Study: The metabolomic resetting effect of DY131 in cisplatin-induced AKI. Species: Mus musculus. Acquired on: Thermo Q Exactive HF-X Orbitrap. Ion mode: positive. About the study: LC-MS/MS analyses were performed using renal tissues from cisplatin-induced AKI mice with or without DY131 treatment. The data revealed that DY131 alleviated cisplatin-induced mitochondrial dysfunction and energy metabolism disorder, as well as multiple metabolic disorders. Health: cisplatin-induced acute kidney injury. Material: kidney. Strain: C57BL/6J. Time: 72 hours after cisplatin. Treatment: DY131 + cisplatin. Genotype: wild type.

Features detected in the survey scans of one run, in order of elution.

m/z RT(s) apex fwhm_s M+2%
191.1 533 6.3e4 10 -
195.1 533 2.1e4 10 -
289.3 534 3.9e4 10 -
161.1 534 1.9e4 12 -
301.2 535 8.8e4 5 -
168.1 535 2.7e4 46 -
178.1 535 1.7e4 25 -
134.1 535 1.7e4 23 -
265.1 535 1.2e4 12 -
107.1 536 2.2e4 15 -
164.1 536 1.2e4 90 -
320.2 537 4.9e4 22 -
325.2 537 3.2e4 15 -
72.1 537 8.9e3 8 -
165.0 537 1.7e5 6 -
236.1 537 5.9e4 9 -
798.8 537 5.4e4 5 -
432.2 537 9.4e3 18 -
79.1 537 7.0e3 8 -
976.2 538 9.1e4 4 -
976.3 538 8.1e4 4 -
976.1 538 7.4e4 4 -
878.8 538 6.1e4 4 -
878.6 538 6.0e4 3 -
799.0 538 4.0e4 5 -
976.7 538 2.8e4 5 -
105.1 538 1.6e4 6 -
998.9 538 1.5e4 8 -
399.1 538 1.4e4 14 -
84.1 539 3.4e5 11 -
209.2 539 7.1e4 19 -
237.2 539 6.8e4 15 -
990.5 539 5.2e4 3 -
240.1 539 4.4e4 5 -
990.7 539 4.0e4 4 -
810.5 539 2.8e4 6 -
177.1 539 2.7e4 12 -
988.0 539 1.5e4 8 -
76.1 539 1.5e4 8 -
260.2 540 2.4e5 4 -
